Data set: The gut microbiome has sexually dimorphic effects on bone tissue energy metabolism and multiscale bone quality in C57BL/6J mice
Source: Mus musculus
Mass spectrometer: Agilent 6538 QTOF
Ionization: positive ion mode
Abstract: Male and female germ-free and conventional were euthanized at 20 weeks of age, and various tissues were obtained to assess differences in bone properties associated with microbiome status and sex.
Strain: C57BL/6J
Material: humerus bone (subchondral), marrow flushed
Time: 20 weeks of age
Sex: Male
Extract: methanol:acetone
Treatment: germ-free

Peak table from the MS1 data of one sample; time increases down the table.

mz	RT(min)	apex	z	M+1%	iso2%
100.939	13.01	1.1e3	-	-	-
114.955	13.04	2.4e3	-	-	-
111.943	13.04	1.9e3	-	-	-
158.972	13.04	1.7e3	-	-	-
147.028	13.04	1.2e3	-	-	-
222.895	13.04	1.2e3	-	-	-
114.914	13.06	2.6e3	-	-	-
160.176	13.06	1.1e3	-	-	-
102.053	13.08	9.3e2	-	-	-
295.188	13.10	1.5e3	-	-	-
102.937	13.10	1.1e3	-	-	-
140.915	13.10	1.1e3	-	-	-
213.886	13.13	1.5e3	-	-	-
305.154	13.15	1.7e3	-	-	-
126.961	13.15	1.7e3	-	-	-
204.889	13.15	1.6e3	-	-	-
269.129	13.15	8.2e2	-	-	-
143.991	13.17	1.7e3	-	-	-
132.063	13.17	1.3e3	-	-	-
285.276	13.20	1.9e3	-	-	-
220.932	13.20	1.4e3	-	-	-
616.735	13.24	1.9e3	-	-	-
124.012	13.24	1.3e3	-	-	-
116.928	13.29	1.6e3	-	-	-
139.100	13.29	1.3e3	-	-	-
215.083	13.29	1.2e3	-	-	-
100.074	13.29	9.7e2	-	-	-
305.148	13.31	1.7e3	-	-	-
107.006	13.31	1.4e3	-	-	-
256.902	13.31	1.3e3	-	-	-
625.741	13.33	1.1e3	-	-	-
294.896	13.33	1.1e3	-	-	-
106.047	13.33	9.8e2	-	-	-
120.964	13.35	2.7e3	-	-	-
239.234	13.35	1.4e3	-	-	-
110.067	13.38	1.2e3	-	-	-
113.935	13.38	1.1e3	-	-	-
222.895	13.38	8.4e2	-	-	-
173.076	13.40	1.0e3	-	-	-
116.973	13.42	8.8e2	-	-	-
142.945	13.47	1.5e3	-	-	-
200.852	13.47	1.2e3	-	-	-
141.953	13.49	2.0e3	-	-	-
285.271	13.49	1.9e3	-	-	-
148.110	13.49	1.6e3	-	-	-
201.883	13.49	1.2e3	-	-	-
100.074	13.49	1.1e3	-	-	-
175.118	13.51	9.9e2	-	-	-
324.886	13.51	8.5e2	-	-	-
105.940	13.54	1.8e3	-	-	-
204.889	13.54	9.7e2	-	-	-
213.886	13.54	9.1e2	-	-	-
285.276	13.56	1.8e3	-	-	-
220.927	13.56	1.6e3	-	-	-
241.877	13.56	1.0e3	-	-	-
305.239	13.56	8.1e2	-	-	-
100.939	13.58	1.6e3	-	-	-
120.078	13.58	1.4e3	-	-	-
166.128	13.58	1.0e3	-	-	-
102.937	13.58	1.0e3	-	-	-
109.987	13.58	9.1e2	-	-	-
148.906	13.60	1.1e3	-	-	-
291.187	13.60	7.9e2	-	-	-
126.961	13.63	1.7e3	-	-	-
218.915	13.63	1.2e3	-	-	-
140.915	13.63	1.1e3	-	-	-
128.948	13.63	1.1e3	-	-	-
139.002	13.65	1.5e3	-	-	-
297.164	13.67	1.5e3	-	-	-
148.105	13.69	1.4e3	-	-	-
126.089	13.72	9.2e2	-	-	-
324.886	13.74	1.1e3	-	-	-
120.968	13.76	2.7e3	-	-	-
113.935	13.76	1.0e3	-	-	-
244.910	13.79	2.5e3	-	-	-
128.960	13.79	9.7e2	-	-	-
197.910	13.79	9.1e2	-	-	-
137.102	13.81	3.0e3	-	-	-
1259.931	13.81	1.4e3	-	-	-
1243.954	13.81	1.2e3	-	-	-
267.261	13.81	8.1e2	-	-	-
166.128	13.83	1.6e3	-	-	-
102.123	13.83	1.2e3	-	-	-
1221.990	13.83	1.2e3	-	-	-
213.881	13.85	1.2e3	-	-	-
270.912	13.85	8.7e2	-	-	-
123.054	13.88	1.8e3	-	-	-
162.123	13.88	1.7e3	-	-	-
243.936	13.88	1.5e3	-	-	-
102.937	13.88	1.3e3	-	-	-
215.119	13.90	9.7e2	-	-	-
193.991	13.90	8.4e2	-	-	-
110.970	13.90	8.1e2	-	-	-
217.103	13.92	3.6e3	-	-	-
117.931	13.92	1.5e3	-	-	-
1521.952	13.92	8.2e2	-	-	-
100.939	13.94	1.6e3	-	-	-
142.945	13.94	1.3e3	-	-	-
137.106	13.97	3.3e3	-	-	-
212.140	13.97	1.7e3	-	-	-
240.953	13.97	1.3e3	-	-	-
158.976	13.97	9.1e2	-	-	-
294.896	13.99	1.6e3	-	-	-
226.943	14.01	1.7e3	-	-	-
158.959	14.01	1.3e3	-	-	-
226.173	14.01	7.3e2	-	-	-
369.345	14.04	9.9e2	-	-	-
305.239	14.04	8.0e2	-	-	-
425.210	14.04	8.0e2	-	-	-
220.932	14.06	1.2e3	-	-	-
125.960	14.06	8.0e2	-	-	-
161.977	14.08	1.4e3	-	-	-
262.918	14.08	1.2e3	-	-	-
130.978	14.08	8.5e2	-	-	-
241.877	14.10	1.0e3	-	-	-
220.875	14.10	8.1e2	-	-	-
217.097	14.13	3.8e3	-	-	-
222.895	14.13	8.8e2	-	-	-
120.964	14.15	2.5e3	-	-	-
134.940	14.15	1.1e3	-	-	-
197.910	14.17	1.2e3	-	-	-
198.909	14.19	1.6e3	-	-	-
132.063	14.19	1.6e3	-	-	-
110.067	14.19	1.2e3	-	-	-
172.089	14.19	9.8e2	-	-	-
124.959	14.22	3.3e3	-	-	-
111.940	14.22	2.4e3	-	-	-
160.176	14.22	1.3e3	-	-	-
256.902	14.22	1.2e3	-	-	-
128.948	14.22	1.1e3	-	-	-
123.007	14.22	9.2e2	-	-	-
114.951	14.24	1.8e3	-	-	-
262.918	14.24	1.6e3	-	-	-
138.994	14.24	1.4e3	-	-	-
285.276	14.26	2.0e3	-	-	-
288.918	14.26	1.2e3	-	-	-
114.955	14.28	1.9e3	-	-	-
204.884	14.28	1.4e3	-	-	-
220.932	14.28	1.3e3	-	-	-
324.886	14.31	1.1e3	-	-	-
301.134	14.38	1.4e3	-	-	-
305.154	14.42	1.7e3	-	-	-
102.937	14.42	1.2e3	-	-	-
141.957	14.44	2.0e3	-	-	-
285.271	14.44	2.0e3	-	-	-
109.987	14.44	9.0e2	-	-	-
295.188	14.44	8.2e2	-	-	-
217.103	14.47	4.0e3	-	-	-
137.962	14.47	2.8e3	-	-	-
133.924	14.49	1.7e3	-	-	-
226.901	14.49	1.4e3	-	-	-
132.099	14.51	1.0e3	-	-	-
305.148	14.53	2.3e3	-	-	-
297.164	14.53	1.0e3	-	-	-
158.074	14.53	6.7e2	-	-	-
217.097	14.56	4.4e3	-	-	-
130.155	14.56	1.4e3	-	-	-
126.062	14.58	1.2e3	-	-	-
132.899	14.58	1.2e3	-	-	-
269.129	14.58	9.2e2	-	-	-
120.968	14.60	2.7e3	-	-	-
148.110	14.60	1.7e3	-	-	-
220.927	14.60	1.5e3	-	-	-
218.915	14.60	1.3e3	-	-	-
288.912	14.60	1.0e3	-	-	-
162.123	14.60	9.9e2	-	-	-
212.140	14.63	1.3e3	-	-	-
161.977	14.63	1.2e3	-	-	-
204.884	14.63	8.5e2	-	-	-
100.085	14.63	8.5e2	-	-	-
114.914	14.65	1.6e3	-	-	-
114.951	14.65	1.2e3	-	-	-
239.234	14.67	1.4e3	-	-	-
139.002	14.67	1.4e3	-	-	-
1243.958	14.67	1.2e3	-	-	-
148.906	14.67	1.0e3	-	-	-
102.007	14.69	6.9e2	-	-	-
116.973	14.72	1.6e3	-	-	-
162.916	14.72	1.5e3	-	-	-
216.918	14.72	1.2e3	-	-	-
139.100	14.72	9.7e2	-	-	-
231.905	14.74	2.2e3	-	-	-
220.932	14.74	1.7e3	-	-	-
267.119	14.76	1.2e3	-	-	-
102.127	14.78	1.6e3	-	-	-
111.943	14.81	1.7e3	-	-	-
204.884	14.81	1.3e3	-	-	-
138.961	14.81	9.1e2	-	-	-
137.106	14.85	2.2e3	-	-	-
114.914	14.85	1.6e3	-	-	-
297.158	14.85	1.2e3	-	-	-
164.992	14.85	1.1e3	-	-	-
113.935	14.85	8.9e2	-	-	-
137.102	14.88	2.6e3	-	-	-
111.940	14.88	1.6e3	-	-	-
240.953	14.88	1.4e3	-	-	-
110.970	14.88	9.5e2	-	-	-
270.912	14.88	8.4e2	-	-	-
305.154	14.90	1.7e3	-	-	-
142.945	14.90	1.3e3	-	-	-
295.188	14.90	1.0e3	-	-	-
290.938	14.90	7.9e2	-	-	-
143.995	14.92	2.4e3	-	-	-
288.918	14.92	1.8e3	-	-	-
128.948	14.92	1.5e3	-	-	-
158.959	14.92	1.4e3	-	-	-
267.113	14.92	7.8e2	-	-	-
217.097	14.94	3.8e3	-	-	-
226.901	14.94	1.3e3	-	-	-
161.977	14.97	1.8e3	-	-	-
198.909	14.97	1.7e3	-	-	-
250.174	14.97	1.2e3	-	-	-
297.164	14.97	1.0e3	-	-	-
267.119	14.97	9.4e2	-	-	-
111.943	15.01	1.3e3	-	-	-
289.119	15.01	8.6e2	-	-	-
204.884	15.03	9.5e2	-	-	-
126.961	15.06	1.5e3	-	-	-
176.926	15.06	9.4e2	-	-	-
241.877	15.06	9.1e2	-	-	-
137.958	15.10	2.3e3	-	-	-
205.900	15.10	1.1e3	-	-	-
160.176	15.10	1.1e3	-	-	-
105.940	15.15	1.4e3	-	-	-
110.945	15.15	1.3e3	-	-	-
110.970	15.15	1.0e3	-	-	-
120.964	15.17	2.8e3	-	-	-
132.099	15.19	1.6e3	-	-	-
126.997	15.19	1.5e3	-	-	-
116.973	15.19	1.1e3	-	-	-
212.140	15.19	1.0e3	-	-	-
276.886	15.19	8.2e2	-	-	-
116.928	15.22	1.7e3	-	-	-
138.994	15.22	1.5e3	-	-	-
158.972	15.24	1.5e3	-	-	-
319.219	15.24	1.1e3	-	-	-
250.174	15.24	1.0e3	-	-	-
193.972	15.24	8.8e2	-	-	-
102.937	15.26	1.8e3	-	-	-
226.901	15.26	1.6e3	-	-	-
285.276	15.28	2.2e3	-	-	-
100.939	15.28	1.5e3	-	-	-
262.918	15.28	1.4e3	-	-	-
124.152	15.28	1.3e3	-	-	-
214.136	15.28	1.3e3	-	-	-
102.053	15.28	1.2e3	-	-	-
143.991	15.31	1.8e3	-	-	-
205.905	15.31	1.4e3	-	-	-
111.943	15.31	1.3e3	-	-	-
265.881	15.31	8.8e2	-	-	-
134.940	15.33	1.2e3	-	-	-
245.095	15.33	1.1e3	-	-	-
305.239	15.35	8.8e2	-	-	-
109.987	15.37	1.1e3	-	-	-
139.002	15.40	1.3e3	-	-	-
1221.975	15.42	1.7e3	-	-	-
132.899	15.42	1.0e3	-	-	-
381.291	15.47	1.4e3	-	-	-
267.113	15.47	1.1e3	-	-	-
120.968	15.49	2.8e3	-	-	-
148.110	15.51	1.5e3	-	-	-
114.914	15.51	1.5e3	-	-	-
212.140	15.51	1.2e3	-	-	-
215.083	15.53	1.0e3	-	-	-
269.129	15.53	9.2e2	-	-	-
111.940	15.56	1.4e3	-	-	-
128.948	15.56	1.0e3	-	-	-
195.909	15.56	9.3e2	-	-	-
342.231	15.56	8.0e2	-	-	-
110.974	15.58	1.2e3	-	-	-
193.991	15.58	1.1e3	-	-	-
102.937	15.60	1.4e3	-	-	-
215.099	15.60	7.9e2	-	-	-
142.945	15.62	1.2e3	-	-	-
288.918	15.62	1.0e3	-	-	-
164.992	15.62	8.0e2	-	-	-
282.897	15.65	8.3e2	-	-	-
137.106	15.67	2.5e3	-	-	-
205.905	15.67	1.6e3	-	-	-
102.127	15.67	1.2e3	-	-	-
319.219	15.67	1.2e3	-	-	-
217.103	15.69	4.1e3	-	-	-
141.953	15.69	2.1e3	-	-	-
126.124	15.69	2.0e3	-	-	-
114.951	15.72	2.1e3	-	-	-
218.915	15.72	1.4e3	-	-	-
121.086	15.72	1.3e3	-	-	-
305.154	15.74	1.8e3	-	-	-
267.261	15.74	9.2e2	-	-	-
126.961	15.76	1.6e3	-	-	-
120.968	15.81	2.3e3	-	-	-
160.176	15.81	1.5e3	-	-	-
256.902	15.81	9.7e2	-	-	-
173.076	15.81	9.7e2	-	-	-
269.129	15.81	7.3e2	-	-	-
141.957	15.83	2.4e3	-	-	-
239.234	15.83	1.5e3	-	-	-
288.918	15.83	1.0e3	-	-	-
285.271	15.85	2.1e3	-	-	-
240.953	15.85	1.5e3	-	-	-
114.088	15.85	1.2e3	-	-	-
193.972	15.87	9.5e2	-	-	-
276.886	15.87	8.1e2	-	-	-
215.119	15.87	8.1e2	-	-	-
164.992	15.90	1.1e3	-	-	-
128.948	15.90	8.0e2	-	-	-
102.951	15.92	1.7e3	-	-	-
111.943	15.92	1.5e3	-	-	-
148.110	15.92	1.3e3	-	-	-
250.174	15.92	1.1e3	-	-	-
132.063	15.94	1.7e3	-	-	-
130.922	15.94	1.0e3	-	-	-
124.148	15.94	1.0e3	-	-	-
270.912	15.94	7.5e2	-	-	-
126.957	15.96	1.4e3	-	-	-
166.128	15.96	1.3e3	-	-	-
425.210	15.96	1.0e3	-	-	-
231.905	15.99	2.9e3	-	-	-
245.095	15.99	1.6e3	-	-	-
161.977	15.99	1.5e3	-	-	-
226.901	15.99	1.2e3	-	-	-
100.074	15.99	1.1e3	-	-	-
218.915	16.01	1.8e3	-	-	-
105.940	16.01	1.7e3	-	-	-
116.992	16.01	1.4e3	-	-	-
102.123	16.03	1.3e3	-	-	-
102.053	16.03	1.3e3	-	-	-
132.899	16.03	1.1e3	-	-	-
120.078	16.06	1.3e3	-	-	-
117.931	16.06	1.2e3	-	-	-
214.136	16.06	1.0e3	-	-	-
256.902	16.06	9.7e2	-	-	-
110.067	16.08	1.6e3	-	-	-
110.056	16.08	1.1e3	-	-	-
285.276	16.10	1.6e3	-	-	-
220.927	16.10	1.6e3	-	-	-
134.940	16.10	1.2e3	-	-	-
262.918	16.15	9.2e2	-	-	-
111.940	16.17	1.4e3	-	-	-
148.110	16.17	1.1e3	-	-	-
276.886	16.17	7.7e2	-	-	-
139.002	16.19	1.5e3	-	-	-
126.997	16.19	1.1e3	-	-	-
224.909	16.19	8.6e2	-	-	-
288.918	16.21	1.8e3	-	-	-
305.239	16.21	1.1e3	-	-	-
215.083	16.21	9.6e2	-	-	-
138.101	16.24	5.5e3	-	-	-
124.148	16.24	9.0e2	-	-	-
132.099	16.26	1.2e3	-	-	-
301.134	16.28	2.5e3	-	-	-
240.953	16.28	1.6e3	-	-	-
226.901	16.28	1.5e3	-	-	-
142.945	16.28	1.3e3	-	-	-
162.123	16.28	1.3e3	-	-	-
285.271	16.31	1.9e3	-	-	-
250.174	16.31	1.0e3	-	-	-
124.152	16.33	9.2e2	-	-	-
111.943	16.35	1.7e3	-	-	-
123.050	16.35	1.5e3	-	-	-
295.188	16.35	1.0e3	-	-	-
420.832	16.35	9.5e2	-	-	-
158.972	16.37	1.9e3	-	-	-
243.936	16.37	1.8e3	-	-	-
105.940	16.37	1.6e3	-	-	-
239.234	16.37	1.2e3	-	-	-
143.995	16.42	2.2e3	-	-	-
217.103	16.44	4.5e3	-	-	-
102.053	16.44	1.8e3	-	-	-
118.907	16.44	1.4e3	-	-	-
212.140	16.44	1.1e3	-	-	-
141.953	16.46	2.4e3	-	-	-
110.056	16.46	1.2e3	-	-	-
276.886	16.46	1.1e3	-	-	-
282.897	16.46	9.4e2	-	-	-
305.239	16.46	9.4e2	-	-	-
108.077	16.51	1.9e3	-	-	-
297.164	16.51	1.5e3	-	-	-
152.115	16.51	1.1e3	-	-	-
291.187	16.51	1.0e3	-	-	-
243.936	16.53	1.2e3	-	-	-
267.113	16.56	1.2e3	-	-	-
126.062	16.56	1.2e3	-	-	-
148.110	16.58	1.5e3	-	-	-
114.914	16.58	1.4e3	-	-	-
164.925	16.58	1.3e3	-	-	-
120.964	16.60	3.1e3	-	-	-
198.909	16.60	2.1e3	-	-	-
102.127	16.60	1.4e3	-	-	-
114.951	16.62	2.9e3	-	-	-
143.991	16.62	1.6e3	-	-	-
305.148	16.62	1.3e3	-	-	-
120.949	16.62	1.2e3	-	-	-
102.007	16.62	9.5e2	-	-	-
176.986	16.65	8.3e2	-	-	-
220.932	16.71	1.8e3	-	-	-
162.912	16.71	1.4e3	-	-	-
214.136	16.71	9.2e2	-	-	-
240.953	16.74	1.7e3	-	-	-
425.210	16.74	1.2e3	-	-	-
